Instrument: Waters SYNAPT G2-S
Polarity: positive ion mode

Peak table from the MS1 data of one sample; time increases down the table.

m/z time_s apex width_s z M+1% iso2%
100.076 36 1.6e3 17 - - -
219.048 45 1.4e3 12 - - -
215.052 45 1.0e3 24 - - -
213.048 45 3.4e2 28 - - -
150.091 50 1.8e3 12 - - -
423.147 50 1.7e3 17 - - -
231.097 50 1.4e3 17 - - -
123.056 50 1.3e3 24 - - -
176.068 50 1.2e3 24 - - -
142.939 50 1.2e3 12 - - -
112.076 50 1.1e3 20 - - -
215.103 50 9.5e2 20 - - -
155.047 50 7.6e2 12 - - -
124.039 50 7.6e2 25 - - -
248.112 50 5.2e2 32 - - -
186.076 50 4.8e2 15 - - -
242.102 50 4.8e2 36 - - -
112.039 53 1.5e3 15 - - -
164.071 53 1.5e3 17 - - -
157.013 53 1.4e3 15 - - -
204.086 53 1.3e3 12 - - -
155.082 53 9.6e2 15 - - -
186.992 53 8.1e2 20 - - -
171.150 53 4.6e2 43 - - -
132.044 56 1.3e3 16 - - -
118.064 56 1.3e3 28 - - -
136.015 56 9.0e2 16 - - -
317.084 56 8.7e2 15 - - -
280.046 56 8.2e2 12 - - -
173.961 56 8.1e2 23 - - -
145.966 56 6.9e2 16 - - -
328.187 56 5.8e2 16 - - -
291.131 56 4.5e2 24 - - -
116.107 61 1.8e3 28 - - -
226.070 61 1.7e3 20 - - -
230.113 61 1.4e3 28 - - -
197.006 61 1.3e3 20 - - -
124.992 61 1.2e3 16 - - -
227.139 61 1.0e3 23 - - -
298.056 61 9.2e2 20 - - -
